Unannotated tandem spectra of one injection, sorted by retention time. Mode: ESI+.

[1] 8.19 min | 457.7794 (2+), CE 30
68.0829 136, 73.0289 104, 80.0549 73, 86.0966 84, 87.0441 999, 89.0597 836, 101.0597 97, 102.0674 57, 103.0387 45, 113.0597 48, 117.0910 93, 131.0702 92, 133.0857 474, 177.1116 167, 221.1382 45, 228.6443 49, 283.1747 79

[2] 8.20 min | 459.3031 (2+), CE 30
68.6736 62, 73.0290 76, 85.0286 148, 87.0442 366, 89.0597 999, 97.4215 63, 103.0386 184, 117.0908 43, 131.0704 65, 133.0859 500, 134.0894 42, 135.1167 52, 173.1289 57, 175.0955 41, 177.1124 206, 199.1248 53, 221.1379 69, 450.7910 85, 772.0459 42, 855.5117 87, 872.5427 190, 873.5486 61

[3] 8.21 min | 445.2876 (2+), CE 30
73.0288 136, 80.0547 133, 87.0441 120, 89.0597 999, 102.0675 109, 124.0806 65, 133.0858 547, 155.0990 46, 177.1121 212, 199.1253 74, 221.1385 132, 243.1515 79, 428.2616 222, 428.7631 101, 436.7746 107, 437.2765 46

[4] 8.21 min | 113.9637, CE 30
68.1020 539, 68.1060 999, 97.4208 405, 97.4270 628, 104.0905 270

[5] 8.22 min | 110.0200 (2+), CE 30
74.9226 931, 79.4636 841, 117.6771 984, 159.9196 794, 175.2944 999, 199.7934 892

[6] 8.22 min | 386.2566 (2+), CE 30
58.0420 54, 59.0496 111, 68.5639 75, 73.0288 254, 80.0546 185, 87.0442 101, 89.0598 999, 90.0631 47, 97.4242 59, 102.0674 182, 124.0814 109, 133.0858 599, 155.0990 120, 177.1121 306, 193.0499 238, 199.1253 187, 221.1382 224, 237.0757 47, 243.1517 125, 340.2092 241, 369.2306 212, 369.7305 44

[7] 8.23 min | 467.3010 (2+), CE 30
67.8114 140, 73.0289 140, 80.0548 127, 87.0442 197, 89.0598 999, 97.4257 74, 102.0676 83, 131.0703 56, 133.0859 548, 177.1123 172, 199.1254 93, 221.1385 136, 229.6520 48, 243.1516 71, 428.2620 117, 428.7628 90, 436.7773 133, 437.2757 51, 450.2769 51

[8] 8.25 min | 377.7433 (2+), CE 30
58.0419 75, 59.0497 85, 73.0288 288, 73.0652 64, 80.0546 273, 87.0439 206, 89.0597 999, 102.0674 223, 103.0389 71, 124.0804 97, 131.0705 65, 133.0857 580, 146.0936 73, 155.0990 111, 164.1042 54, 167.5955 49, 177.1120 270, 199.1252 263, 199.6265 74, 221.1393 219, 243.1507 125, 283.1753 58

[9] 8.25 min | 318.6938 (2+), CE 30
56.3311 93, 59.0498 416, 62.0719 94, 63.5421 98, 67.9548 269, 67.9587 515, 70.0751 93, 87.0449 103, 87.6784 95, 88.7843 97, 89.0597 712, 97.4212 261, 117.0545 999, 119.8513 108, 133.0859 320, 159.0915 238, 177.1123 163, 194.0808 116, 301.1194 106, 301.1544 345, 551.3552 121, 582.8207 111

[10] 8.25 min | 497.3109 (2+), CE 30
73.0287 95, 73.0651 49, 80.0547 41, 87.0441 999, 89.0597 686, 97.4214 48, 102.0673 55, 113.0595 42, 124.0804 41, 131.0698 76, 133.0858 381, 177.1122 168, 221.1391 86, 228.6439 52, 229.6507 43, 272.6693 41, 470.7869 59, 479.7917 130, 480.2921 52

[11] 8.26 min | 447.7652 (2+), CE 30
87.0440 130, 89.0597 999, 90.0632 63, 133.0859 509, 134.0891 67, 149.0232 66, 166.0903 86, 177.1121 174, 188.1028 103, 210.1161 156, 232.1291 131, 254.1419 95, 430.2682 113, 438.7782 62, 439.2511 211, 439.7538 107, 569.3148 74, 613.3395 164, 657.3657 179, 701.3931 171, 702.3944 69, 745.4180 109

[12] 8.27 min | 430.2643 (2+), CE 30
73.0288 177, 73.0653 47, 80.0546 95, 87.0441 302, 89.0597 999, 90.0630 69, 102.0674 106, 103.0388 695, 103.0753 82, 124.0805 73, 131.0700 80, 133.0858 570, 134.0892 46, 147.0650 65, 177.1120 191, 199.1251 73, 221.1380 141, 243.1518 61, 413.2384 105, 413.7404 55, 421.7516 113, 422.2505 41

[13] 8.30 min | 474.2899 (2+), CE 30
68.0976 105, 70.0657 435, 72.0812 79, 73.0289 74, 87.0442 580, 89.0598 999, 97.4213 73, 102.0676 76, 103.0390 519, 109.0569 75, 120.0807 109, 131.0700 101, 133.0858 454, 147.0654 102, 177.1123 219, 221.1381 94, 229.1548 625, 229.6520 88, 243.1517 81, 426.2455 76, 434.7587 112, 456.7688 66

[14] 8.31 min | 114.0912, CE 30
74.3663 999

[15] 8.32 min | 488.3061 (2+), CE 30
72.0812 90, 73.0287 45, 84.0446 44, 86.0966 58, 87.0441 999, 89.0597 577, 101.0597 927, 103.0386 111, 117.0904 55, 131.0700 118, 133.0858 401, 177.1118 99, 221.1381 58, 413.2382 73, 471.2799 255, 488.3064 190

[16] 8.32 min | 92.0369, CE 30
52.0187 644, 89.0019 999

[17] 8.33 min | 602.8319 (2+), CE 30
84.0446 324, 84.0809 259, 86.0966 999, 101.0709 198, 102.0549 108, 118.0861 135, 129.1022 269, 141.0659 58, 191.1180 57, 219.1124 83, 231.1705 203, 487.7511 300, 488.2522 111, 530.2966 78, 544.2930 218, 544.7957 102, 602.8331 101, 646.3564 57, 717.3910 83, 846.4321 73, 974.4918 322, 975.5004 119

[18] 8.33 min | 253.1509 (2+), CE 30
60.0813 155, 67.0547 181, 69.0702 300, 76.0218 154, 81.0701 360, 83.0857 164, 85.0285 893, 93.0695 112, 95.0852 270, 98.9840 999, 109.1012 185, 122.0271 307, 155.6046 274, 162.6122 655, 165.0916 109, 183.6354 370, 193.1202 110, 235.1330 116, 258.1678 115, 275.6967 103, 384.2719 261, 432.2238 116

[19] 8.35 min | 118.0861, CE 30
111.1354 999

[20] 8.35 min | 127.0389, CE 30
51.5965 360, 68.6120 999, 86.8009 449, 96.3948 346, 97.4247 808

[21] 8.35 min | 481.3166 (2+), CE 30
68.3632 92, 73.0289 74, 80.0547 54, 87.0442 364, 89.0598 999, 90.0632 43, 97.4219 46, 103.0388 113, 133.0859 511, 177.1124 209, 221.1386 76, 472.8047 57, 899.5466 93, 916.5651 159, 917.5598 53

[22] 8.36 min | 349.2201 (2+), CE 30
57.0705 44, 58.0419 91, 59.0497 284, 73.0289 221, 74.7120 44, 80.0549 185, 87.0443 125, 87.0626 48, 89.0598 645, 102.0675 155, 103.0754 69, 117.0547 999, 124.0810 118, 131.0880 54, 133.0860 348, 146.0943 119, 161.0807 49, 177.1120 221, 206.1336 61, 221.1388 55, 221.6378 55, 250.1593 87

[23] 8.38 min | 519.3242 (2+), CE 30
73.0287 96, 87.0441 999, 89.0597 811, 90.0630 50, 97.4258 102, 102.0673 51, 113.0594 49, 117.0908 59, 131.0700 97, 133.0858 484, 134.0889 47, 175.0960 56, 177.1120 139, 221.1379 94, 228.6438 65, 229.6510 47, 250.6564 70, 271.0591 87, 299.0608 77, 328.2046 49, 501.8067 123, 502.3152 94

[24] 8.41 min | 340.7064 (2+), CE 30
59.0497 383, 68.0096 73, 73.0287 83, 80.0547 41, 87.0440 76, 89.0597 591, 102.0676 58, 117.0545 999, 133.0858 324, 161.0804 66, 177.1119 159

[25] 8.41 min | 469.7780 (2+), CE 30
73.0651 58, 87.0440 126, 89.0597 999, 90.0628 59, 133.0858 537, 144.0766 62, 166.0897 125, 177.1121 204, 188.1024 123, 210.1155 128, 221.1376 65, 232.1295 146, 254.1413 105, 460.7892 57, 461.2654 304, 461.7678 138, 613.3428 110, 657.3658 193, 701.3929 204, 745.4184 200, 746.4180 67, 789.4465 97

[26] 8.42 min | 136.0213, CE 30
68.0291 377, 68.0330 999, 70.5643 243, 97.4219 547, 97.4272 277, 103.5753 219, 136.0214 930

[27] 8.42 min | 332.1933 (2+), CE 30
58.0419 53, 59.0497 521, 73.0289 253, 80.0545 157, 87.0440 120, 89.0596 787, 98.9842 73, 102.0674 78, 117.0544 999, 124.0804 92, 133.0858 484, 177.1118 167, 412.9028 40

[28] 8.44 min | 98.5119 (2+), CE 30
55.0548 131, 56.9427 71, 57.9353 119, 70.0657 112, 71.0495 69, 72.9375 169, 73.0655 53, 79.0546 346, 81.0701 999, 87.0040 144, 93.8283 48, 96.0093 70, 111.3703 55, 113.9635 201, 128.3541 52, 131.9740 88, 136.4694 52, 158.6223 54

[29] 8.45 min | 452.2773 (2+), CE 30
68.9019 50, 73.0290 138, 80.0547 93, 87.0441 318, 89.0597 999, 90.0630 41, 97.4236 41, 102.0674 112, 103.0388 632, 103.0752 77, 131.0702 62, 133.0858 531, 134.0892 41, 147.0648 45, 175.0959 41, 177.1119 175, 221.1390 99, 229.6522 50, 243.1506 63, 435.2503 67, 443.7638 95, 444.2648 42

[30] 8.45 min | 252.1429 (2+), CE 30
55.0548 102, 60.0814 271, 67.0546 200, 69.0702 113, 81.0701 317, 85.0285 830, 87.0260 90, 88.0393 999, 93.0699 87, 95.0854 357, 98.9841 423, 105.0697 138, 109.1013 92, 130.0860 112, 144.1018 180, 147.5886 100, 162.1129 268, 169.1041 183, 179.5875 185, 191.6326 196, 246.1330 116, 416.2455 286

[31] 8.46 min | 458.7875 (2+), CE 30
73.0288 141, 80.0546 95, 87.0441 204, 89.0597 999, 102.0674 90, 103.0388 195, 131.0702 59, 133.0858 554, 155.0989 51, 177.1120 235, 199.1250 117, 221.1383 167, 243.1515 62, 450.2749 52

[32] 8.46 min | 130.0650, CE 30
55.1461 835, 68.9090 961, 72.5280 985, 77.7533 820, 89.5826 854, 95.3828 936, 96.8957 999

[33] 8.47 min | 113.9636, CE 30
59.6795 453, 59.9512 485, 69.2077 999, 69.2109 704, 82.6586 545

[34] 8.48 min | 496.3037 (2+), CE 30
73.0288 120, 80.0547 101, 87.0441 477, 89.0598 999, 102.0674 71, 103.0389 570, 109.0570 61, 131.0702 84, 133.0859 529, 147.0652 108, 177.1117 199, 199.1254 70, 221.1384 103, 229.6518 67, 243.1519 79, 251.6650 53, 273.6775 59, 470.2711 94, 470.7744 56, 478.7851 105, 479.2836 83, 487.7900 79

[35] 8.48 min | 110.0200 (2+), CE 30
70.0550 741, 70.5142 999, 75.7451 795, 102.1104 907

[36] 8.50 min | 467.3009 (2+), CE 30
67.9852 41, 73.0288 143, 80.0547 125, 87.0442 201, 89.0598 999, 90.0633 55, 102.0675 105, 103.0388 156, 124.0806 78, 133.0859 573, 134.0887 42, 177.1121 209, 199.1251 75, 221.1386 130, 243.1521 60, 450.2749 191, 450.7757 78, 458.7874 122

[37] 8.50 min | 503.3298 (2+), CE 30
73.0291 70, 73.0653 40, 80.0547 48, 87.0441 249, 89.0597 999, 90.0630 40, 103.0388 89, 131.0703 62, 133.0858 552, 177.1119 166, 199.1253 47, 221.1385 71, 494.8159 131, 943.5643 91, 960.5925 237, 961.6064 71

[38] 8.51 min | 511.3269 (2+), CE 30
73.0288 104, 80.0548 127, 87.0442 228, 89.0597 999, 97.4249 69, 102.0674 112, 124.0804 57, 133.0858 652, 177.1120 227, 199.1252 65, 221.1384 108, 229.6524 51, 243.1516 75, 265.1637 57, 472.2859 141, 480.8028 112, 481.3012 69, 502.8149 45

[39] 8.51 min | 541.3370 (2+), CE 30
80.0548 64, 87.0441 999, 89.0598 747, 102.0675 48, 113.0597 62, 117.0909 47, 124.0807 53, 131.0701 102, 133.0858 462, 175.0966 44, 177.1121 148, 221.1380 55, 228.6435 75, 250.6566 82, 514.8129 41, 515.3132 43, 523.8204 107, 524.3205 41

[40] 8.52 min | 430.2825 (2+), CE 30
68.2817 85, 73.0288 223, 80.0547 178, 87.0442 152, 89.0597 999, 97.4250 46, 102.0675 211, 124.0807 95, 133.0858 537, 155.0990 68, 177.1120 280, 193.0494 263, 199.1250 155, 207.6384 61, 221.1382 206, 221.6396 47, 229.6517 68, 237.0755 155, 243.1515 159, 384.2349 164, 384.7373 64, 413.2556 89

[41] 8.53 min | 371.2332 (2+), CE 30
59.0497 292, 67.9741 144, 73.0288 445, 80.0546 159, 87.0441 130, 89.0597 999, 91.0571 92, 97.4227 119, 101.0594 109, 102.0675 170, 111.0438 111, 117.0545 971, 124.0807 214, 129.0543 209, 133.0857 596, 147.0650 216, 177.1121 196, 221.1379 88, 228.1456 120, 340.2100 82, 355.0687 78, 362.7196 74

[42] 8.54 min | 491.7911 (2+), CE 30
68.1261 61, 87.0442 113, 89.0597 999, 90.0631 92, 97.4248 59, 133.0858 492, 144.0772 70, 166.0900 55, 177.1121 161, 188.1033 149, 210.1163 125, 232.1295 130, 254.1431 88, 474.2931 56, 483.2782 176, 483.7826 96, 613.3403 94, 657.3646 112, 701.3912 171, 745.4209 164, 789.4416 180, 833.4734 113

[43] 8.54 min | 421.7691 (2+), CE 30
59.0497 76, 67.9484 174, 73.0288 312, 80.0547 224, 87.0442 216, 89.0597 999, 97.4263 84, 102.0674 149, 124.0807 100, 133.0859 610, 146.0939 57, 155.0986 71, 177.1121 341, 199.1251 196, 221.1382 209, 243.1509 79, 283.1750 47

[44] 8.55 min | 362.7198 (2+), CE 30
58.0419 50, 59.0498 416, 73.0288 138, 80.0544 81, 87.0442 191, 89.0598 674, 97.4224 175, 102.0675 88, 117.0545 999, 118.0577 41, 124.0808 95, 124.5828 41, 133.0858 447, 134.0888 41, 146.0943 46, 161.0809 87, 177.1120 207, 177.1265 41, 199.1260 73, 221.1387 82, 231.0313 58, 651.1148 44

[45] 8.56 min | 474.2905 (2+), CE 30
73.0289 158, 80.0547 111, 87.0442 377, 89.0598 999, 102.0675 93, 103.0389 725, 103.0753 50, 124.0805 57, 131.0700 89, 133.0859 573, 147.0651 88, 177.1119 218, 199.1256 63, 221.1384 137, 229.6513 53, 236.6412 56, 243.1505 67, 265.1649 55, 457.2668 74, 457.7652 63, 465.7781 191, 466.2790 91

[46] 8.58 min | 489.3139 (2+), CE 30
73.0288 136, 80.0547 107, 87.0441 153, 89.0597 999, 102.0674 107, 124.0805 47, 133.0858 616, 155.0990 41, 177.1120 244, 199.1253 78, 207.6382 45, 221.1384 143, 229.6515 56, 243.1515 85, 251.6645 55, 265.1642 44, 472.2877 161, 472.7896 73, 480.8011 174, 481.3027 78

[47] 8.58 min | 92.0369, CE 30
52.0189 270, 67.9962 999, 79.0534 154, 89.0019 431

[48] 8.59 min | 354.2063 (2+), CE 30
58.0419 111, 59.0497 631, 67.9605 111, 73.0288 238, 80.0546 156, 87.0440 152, 89.0597 767, 97.4262 68, 102.0676 139, 117.0545 999, 122.0270 89, 124.0805 74, 133.0857 482, 155.0986 68, 177.1121 201, 221.1386 66, 225.6061 79, 232.6139 60, 233.1168 61, 240.1253 67, 254.1234 84, 275.1283 105

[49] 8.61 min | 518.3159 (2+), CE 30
73.0289 98, 80.0547 73, 87.0441 530, 89.0597 999, 102.0676 67, 103.0389 576, 109.0569 61, 131.0701 144, 133.0858 620, 147.0646 118, 177.1123 189, 199.1245 63, 221.1379 127, 229.6518 94, 251.6627 63, 258.6541 79, 299.0613 73, 487.7892 53, 492.2847 81, 500.7990 121, 509.8011 60, 518.3150 55

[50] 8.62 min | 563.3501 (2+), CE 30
80.0547 66, 87.0441 999, 89.0598 828, 97.4248 77, 102.0675 50, 113.0601 54, 117.0910 48, 131.0701 72, 133.0859 464, 177.1119 200, 221.1380 74, 228.6439 62, 229.6513 53, 250.6568 74, 251.6647 56, 536.8262 64, 545.8333 127, 546.3416 87, 563.3528 108

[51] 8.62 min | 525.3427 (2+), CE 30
73.0289 77, 87.0442 331, 89.0598 999, 97.4264 46, 103.0390 98, 124.0753 52, 131.0702 54, 133.0858 639, 134.0889 58, 177.1121 247, 221.1383 73, 460.1927 98, 516.8296 161, 517.3291 64, 525.3371 95, 987.5822 97, 1004.6223 184, 1005.6188 93

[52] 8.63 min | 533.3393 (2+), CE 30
80.0548 90, 87.0441 192, 89.0598 999, 97.4266 42, 102.0673 94, 103.0389 49, 131.0702 46, 133.0858 588, 177.1121 257, 199.1261 45, 207.6381 47, 221.1388 147, 229.6518 61, 243.1517 81, 251.6647 70, 265.1638 47, 273.6760 42, 494.2995 97, 502.8148 110, 503.3180 96, 524.8246 53

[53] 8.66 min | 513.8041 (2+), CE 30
87.0441 138, 89.0597 999, 90.0629 84, 133.0858 591, 166.0898 70, 177.1123 193, 188.1025 113, 210.1165 116, 221.1380 71, 232.1286 108, 254.1423 97, 504.8193 81, 505.2908 212, 505.7941 85, 513.8082 90, 657.3680 79, 701.3889 109, 745.4175 171, 789.4447 192, 833.4719 147, 834.4796 74, 877.5052 92

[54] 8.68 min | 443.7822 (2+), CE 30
73.0287 262, 80.0546 165, 87.0439 194, 89.0597 999, 102.0675 126, 117.0910 256, 124.0806 90, 133.0858 595, 155.0989 111, 175.1320 54, 177.1120 318, 195.1218 60, 199.1252 151, 199.6283 46, 221.1382 255, 243.1512 77, 253.1640 47, 265.1634 45, 283.1729 41, 427.2903 194

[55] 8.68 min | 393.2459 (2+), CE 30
59.0497 292, 73.0288 602, 80.0547 189, 87.0441 175, 89.0597 999, 102.0675 300, 117.0545 960, 124.0807 150, 133.0857 507, 146.0940 132, 149.0236 84, 150.0266 100, 161.0811 88, 168.1069 114, 177.1120 215, 199.1251 96, 206.1333 142, 221.1385 213, 228.1465 149, 250.1589 110, 362.2218 116, 384.7324 123

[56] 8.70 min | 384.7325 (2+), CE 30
58.0420 64, 59.0498 376, 68.6489 70, 73.0288 262, 80.0547 74, 87.0442 127, 89.0597 817, 97.4239 62, 102.0676 146, 103.0754 66, 117.0546 999, 124.0807 80, 133.0857 455, 146.0936 68, 161.0810 86, 168.1069 47, 177.1125 168, 199.1255 69, 206.1336 50, 221.1388 59

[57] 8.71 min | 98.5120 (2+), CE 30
55.0549 167, 57.9353 120, 63.8093 63, 65.2498 67, 69.8691 100, 70.0656 157, 72.9377 127, 79.0545 362, 81.0701 999, 82.9553 70, 85.7325 64, 87.0042 216, 88.0045 91, 106.6125 71, 113.9638 205, 118.5257 72, 131.9742 103, 135.0339 70, 153.6652 66, 154.9904 70, 170.1363 79

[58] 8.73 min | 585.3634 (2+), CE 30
87.0441 999, 89.0597 684, 97.4216 51, 102.0673 50, 113.0598 45, 117.0908 85, 131.0702 103, 133.0858 517, 157.0866 41, 175.0968 50, 177.1122 209, 221.1381 74, 228.6439 61, 229.6512 42, 243.1512 46, 250.6567 54, 251.6641 66, 272.6699 69, 558.8429 92, 559.3405 47, 567.8462 114, 585.3660 50

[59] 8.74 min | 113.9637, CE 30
50.9597 292, 52.2430 268, 67.9473 922, 67.9514 999, 97.4206 526, 97.4263 718, 97.6497 259, 97.8018 261

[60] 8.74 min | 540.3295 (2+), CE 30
80.0547 46, 87.0441 505, 89.0597 999, 102.0675 70, 103.0389 584, 131.0700 114, 133.0858 626, 147.0656 121, 177.1121 193, 191.0911 58, 199.1246 45, 221.1385 87, 229.6518 70, 236.6411 54, 243.1518 46, 251.6646 66, 514.2980 68, 522.8124 149, 523.3121 83, 531.8182 66, 540.3306 73

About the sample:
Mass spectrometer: Thermo Scientific Q Exactive Plus
